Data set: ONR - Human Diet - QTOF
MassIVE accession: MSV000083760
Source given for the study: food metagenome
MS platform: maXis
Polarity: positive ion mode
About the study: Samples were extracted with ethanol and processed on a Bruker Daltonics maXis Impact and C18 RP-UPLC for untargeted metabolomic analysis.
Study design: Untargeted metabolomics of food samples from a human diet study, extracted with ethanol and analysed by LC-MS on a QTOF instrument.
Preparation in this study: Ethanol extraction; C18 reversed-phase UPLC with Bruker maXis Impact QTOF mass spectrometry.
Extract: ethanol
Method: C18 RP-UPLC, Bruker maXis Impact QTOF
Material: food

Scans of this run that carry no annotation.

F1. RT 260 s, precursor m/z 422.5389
strong (>30%): 131.002 149.010
medium (5-30%): 98.974 112.991 167.023

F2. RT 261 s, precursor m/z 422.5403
strong (>30%): 131.001 149.013
medium (5-30%): 132.003 167.021 223.052 289.943

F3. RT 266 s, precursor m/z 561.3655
strong (>30%): 533.368 561.365
medium (5-30%): 86.098 97.065 180.140 182.083 202.117 219.104 231.101 232.102 236.133 248.127 276.125 358.209 361.209 389.212 404.226 474.300 502.290 534.376
weak (<5%): 210.152

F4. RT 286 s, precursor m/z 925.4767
strong (>30%): 925.476
medium (5-30%): 907.467
weak (<5%): 129.057 140.070 158.968 909.520 922.015

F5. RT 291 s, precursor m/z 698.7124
strong (>30%): 146.060 174.055 268.082
medium (5-30%): 106.028 109.028 124.038 127.039 147.064 175.058 192.068 232.064 246.076 250.070 300.086 318.099 567.163 585.174 603.177
weak (<5%): 254.079 264.088 269.086 270.089 286.090 301.088 336.112 517.140 535.153 644.003

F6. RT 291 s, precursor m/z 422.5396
strong (>30%): 98.975 131.002 149.010
medium (5-30%): 112.993 167.023 220.940 221.078 290.915 295.212 333.954 373.970

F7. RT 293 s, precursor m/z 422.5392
strong (>30%): 131.001 149.012
medium (5-30%): 112.991 177.053 232.148

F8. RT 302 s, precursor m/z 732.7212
strong (>30%): 146.060 174.054 192.064 622.028 644.009
medium (5-30%): 106.029 109.030 127.039 128.049 131.000 147.064 149.012 246.075 264.082 268.080 282.075 300.091 318.102 319.096 336.112 377.015 567.154 602.029 604.185 623.040 645.017
weak (<5%): 254.077

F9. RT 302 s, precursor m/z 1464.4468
strong (>30%): 174.056 192.065 268.082 300.086 318.100 336.109 567.164 585.170 603.181 604.186
medium (5-30%): 109.028 146.059 175.057 301.094 337.113 459.138 568.164 586.173 635.188 920.267 921.285 938.278 939.279 1255.362 1256.366 1273.381 1274.383 1464.456

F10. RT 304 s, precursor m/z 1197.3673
strong (>30%): 146.062 174.055 300.088
medium (5-30%): 175.058 192.066 254.084 301.090 318.096 336.107 337.103 408.110 599.167 635.188 636.193 653.197
weak (<5%): 109.027 127.039 226.949 282.073 302.099 319.100 426.123 924.475

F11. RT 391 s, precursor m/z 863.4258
strong (>30%): 863.425
medium (5-30%): 601.523 605.550
weak (<5%): 93.071 602.521 606.547

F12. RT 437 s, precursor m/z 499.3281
strong (>30%): 184.073
medium (5-30%): 86.095 104.106 124.998 185.076 313.272 478.339 496.339 497.347

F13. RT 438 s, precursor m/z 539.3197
strong (>30%): 537.340
medium (5-30%): 485.266 539.315
weak (<5%): 426.222

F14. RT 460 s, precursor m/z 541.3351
strong (>30%): 541.335
medium (5-30%): 104.107 487.278
weak (<5%): 146.981 184.075 185.040 341.200 341.308 443.257

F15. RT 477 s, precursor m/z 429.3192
strong (>30%): 429.319
medium (5-30%): 311.296

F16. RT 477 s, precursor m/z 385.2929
strong (>30%): 385.293
medium (5-30%): 324.327
weak (<5%): 325.328

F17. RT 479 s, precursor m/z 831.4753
strong (>30%): 575.503 831.470
medium (5-30%): 95.084 184.073 263.239 313.272 507.405 576.506
weak (<5%): 109.101 314.278 413.212 508.404 575.228 577.502 659.359 780.556 829.052

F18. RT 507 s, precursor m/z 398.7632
strong (>30%): 311.296 319.195 337.205
medium (5-30%): 115.963 163.017 312.299 313.205 320.196 331.221
weak (<5%): 184.076 338.201 355.215

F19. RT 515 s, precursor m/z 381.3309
strong (>30%): 129.047 381.328
medium (5-30%): 111.037 127.032 145.042 347.286 363.323 365.299
weak (<5%): 113.016 131.026

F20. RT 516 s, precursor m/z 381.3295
strong (>30%): 129.048 381.330
medium (5-30%): 111.037 130.048 145.042 347.286 363.315 364.319 365.300
weak (<5%): 95.004 115.960 127.034 131.026 146.042 192.957 361.303 366.298

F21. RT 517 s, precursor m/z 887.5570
strong (>30%): 283.020
medium (5-30%): 184.073 203.052 284.023 285.024 603.524 623.500 884.526 885.541 887.553
weak (<5%): 95.087 146.982 301.023 335.171 467.372 471.157 504.344 605.567 606.556 624.518 806.565 883.539

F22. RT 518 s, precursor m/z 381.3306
strong (>30%): 381.328
medium (5-30%): 111.037 129.048 145.043 363.318
weak (<5%): 95.008 127.033 193.085 236.138

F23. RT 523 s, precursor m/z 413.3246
strong (>30%): 337.206 413.324
medium (5-30%): 162.948 163.014 319.194 321.213 339.218 340.225 357.236
weak (<5%): 124.995 338.203

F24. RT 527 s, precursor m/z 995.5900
strong (>30%): 995.592
medium (5-30%): 146.980 806.564
weak (<5%): 306.283 597.492 623.507 699.348 748.495 780.545 807.574 993.574

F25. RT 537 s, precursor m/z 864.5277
strong (>30%): 601.518 602.523 605.553 606.557 806.567
medium (5-30%): 95.088 109.102 146.981 184.072 261.218 263.238 265.254 267.264 575.494 603.531 604.539 607.560 623.495 624.501 625.507 721.489 747.495 780.547 807.565 808.568
weak (<5%): 111.117 177.166 341.300

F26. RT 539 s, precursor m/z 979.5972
strong (>30%): 979.595
medium (5-30%): 306.280
weak (<5%): 137.058 281.253 282.280 307.283 337.271 339.288 355.290 573.482 575.505 576.498 597.496 600.494 602.518 683.363 699.357 780.551 806.572 807.567

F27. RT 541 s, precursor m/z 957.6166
strong (>30%): 335.257 337.273 615.498 616.503
medium (5-30%): 243.211 259.207 261.221 262.223 333.242 336.256 338.275 339.288 353.275 597.492 598.495 617.505 747.494 780.558 781.553 806.574
weak (<5%): 95.086 161.136 721.486 955.609

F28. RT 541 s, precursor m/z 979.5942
strong (>30%): 979.596
medium (5-30%): 282.277 306.279 575.500 576.506 780.546 781.546 806.568 807.562
weak (<5%): 86.095 146.980 307.281 337.270 597.480 600.505

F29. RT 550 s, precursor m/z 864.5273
strong (>30%): 601.519 602.523 603.538 605.551 606.558 806.569 807.568
medium (5-30%): 121.099 123.116 146.982 152.808 184.071 265.253 283.019 341.303 604.542 607.563 623.499 624.504 747.494 748.503 780.554 808.580
weak (<5%): 86.099 135.115 267.261 605.489 721.493

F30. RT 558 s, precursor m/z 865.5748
strong (>30%): 602.523 603.536 605.550 606.553 806.564
medium (5-30%): 135.116 146.981 184.074 265.254 283.016 601.521 604.535 623.495 624.500 747.494 748.503 780.550 781.557 807.569 808.572 810.606
weak (<5%): 86.100 97.102 341.311 502.324 721.483 809.579 862.528
